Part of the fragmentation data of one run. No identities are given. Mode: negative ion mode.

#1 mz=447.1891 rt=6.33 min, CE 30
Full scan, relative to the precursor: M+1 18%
104.032:263 105.040:27 128.034:457 145.101:187 221.071:155 241.062:463 256.128:999 258.120:42 265.029:247 364.946:149 369.154:50 373.231:252 387.174:51 403.255:105 417.183:266 447.192:160

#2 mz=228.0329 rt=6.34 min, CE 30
102.055:999 124.010:367 128.036:373 166.040:212

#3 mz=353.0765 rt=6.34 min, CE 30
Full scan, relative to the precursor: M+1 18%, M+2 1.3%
59.014:132 143.042:822 188.943:788 211.053:999

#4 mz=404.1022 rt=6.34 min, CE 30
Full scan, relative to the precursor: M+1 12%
61.989:999

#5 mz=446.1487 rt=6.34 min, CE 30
101.021:547 104.036:999 119.037:475 308.102:382 402.232:218

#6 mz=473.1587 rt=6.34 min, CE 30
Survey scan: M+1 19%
89.022:12 97.030:25 113.035:41 119.035:20 131.047:999 161.046:49 179.052:17 179.068:20 221.066:28 221.078:11 429.246:10 443.259:21

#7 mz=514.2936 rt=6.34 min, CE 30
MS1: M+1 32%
61.988:75 173.112:50 514.294:999

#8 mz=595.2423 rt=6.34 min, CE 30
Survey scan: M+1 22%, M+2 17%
595.252:999

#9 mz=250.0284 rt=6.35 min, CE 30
168.027:999

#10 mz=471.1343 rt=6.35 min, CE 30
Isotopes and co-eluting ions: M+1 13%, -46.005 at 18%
85.025:82 89.026:56 129.019:999 131.045:51 145.063:108 306.982:104

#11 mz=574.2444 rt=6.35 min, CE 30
141.023:64 145.060:64 214.084:78 232.037:163 451.188:227 487.205:590 544.231:999 544.257:312 556.322:126

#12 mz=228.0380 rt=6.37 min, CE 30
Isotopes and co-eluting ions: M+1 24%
100.039:517 102.054:392 128.034:585 146.043:312 166.035:999

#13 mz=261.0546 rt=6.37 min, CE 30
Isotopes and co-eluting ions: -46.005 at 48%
87.011:196 88.043:295 102.057:318 128.034:119 161.046:999

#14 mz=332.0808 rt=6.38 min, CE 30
102.057:999 146.056:956

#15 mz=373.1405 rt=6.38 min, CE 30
41.999:362 59.015:716 96.007:548 173.963:738 248.993:294 283.137:627 301.137:323 319.076:999

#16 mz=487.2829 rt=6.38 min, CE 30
73.031:49 101.022:69 119.033:88 127.046:39 127.055:52 145.061:999 161.048:73 179.057:15 221.061:111 241.120:53 263.074:37 443.252:24 443.268:72 457.272:61 487.281:127

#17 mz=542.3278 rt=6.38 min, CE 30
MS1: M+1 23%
427.299:560 524.324:103 542.320:999

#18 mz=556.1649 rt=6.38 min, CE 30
214.047:999

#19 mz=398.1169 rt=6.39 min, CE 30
61.990:999 146.047:236 283.923:329

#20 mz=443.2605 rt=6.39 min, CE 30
145.098:476 359.054:999 380.974:514

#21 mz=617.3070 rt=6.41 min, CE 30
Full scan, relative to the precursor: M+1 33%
471.203:8 617.310:999

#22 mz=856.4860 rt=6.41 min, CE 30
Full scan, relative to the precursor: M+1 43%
141.014:21 617.308:155 856.484:999

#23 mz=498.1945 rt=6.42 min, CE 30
127.054:86 131.046:59 238.076:197 383.166:300 498.189:999

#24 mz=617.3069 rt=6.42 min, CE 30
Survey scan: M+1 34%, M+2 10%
343.136:7 471.203:15 617.310:999

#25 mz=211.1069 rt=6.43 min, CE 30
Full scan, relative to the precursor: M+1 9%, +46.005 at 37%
124.019:999 140.026:531

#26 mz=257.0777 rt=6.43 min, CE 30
59.012:62 59.016:21 74.030:92 127.033:45 128.037:999 130.949:122 132.989:31 178.980:411 238.961:41

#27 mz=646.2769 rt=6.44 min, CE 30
646.205:378 646.277:999

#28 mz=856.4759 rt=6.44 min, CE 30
856.435:143 856.495:999

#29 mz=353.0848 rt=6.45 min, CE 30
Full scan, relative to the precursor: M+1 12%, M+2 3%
211.057:999 231.059:522

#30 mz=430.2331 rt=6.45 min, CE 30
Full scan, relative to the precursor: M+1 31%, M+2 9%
145.100:334 386.195:999

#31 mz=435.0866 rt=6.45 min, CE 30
74.024:199 179.046:619 299.088:999

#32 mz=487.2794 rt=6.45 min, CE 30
113.025:50 127.049:66 145.060:999 457.283:188

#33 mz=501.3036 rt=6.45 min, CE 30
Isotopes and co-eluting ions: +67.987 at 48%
172.107:123 457.269:266 457.283:999 457.297:266

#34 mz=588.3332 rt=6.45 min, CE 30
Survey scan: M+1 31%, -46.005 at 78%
544.303:999

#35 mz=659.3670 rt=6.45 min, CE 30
615.342:999

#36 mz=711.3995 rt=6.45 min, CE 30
681.358:999

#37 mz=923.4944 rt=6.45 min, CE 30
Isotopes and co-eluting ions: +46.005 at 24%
141.017:33 923.489:999

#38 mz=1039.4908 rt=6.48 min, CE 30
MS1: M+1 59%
918.976:480 995.470:999

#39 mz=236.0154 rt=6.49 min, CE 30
61.989:999 71.014:13 154.012:18

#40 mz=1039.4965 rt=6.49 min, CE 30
947.025:6 1021.481:11 1039.504:999

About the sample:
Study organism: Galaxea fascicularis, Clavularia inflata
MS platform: ABI Sciex 6600 TripleTOF
Preparation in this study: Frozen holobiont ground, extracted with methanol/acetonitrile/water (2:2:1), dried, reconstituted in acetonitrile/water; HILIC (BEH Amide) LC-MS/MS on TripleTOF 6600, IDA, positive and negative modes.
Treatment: control (27 °C)
Method: HILIC, negative mode
Material: whole coral holobiont
Time: 72 h
Dataset: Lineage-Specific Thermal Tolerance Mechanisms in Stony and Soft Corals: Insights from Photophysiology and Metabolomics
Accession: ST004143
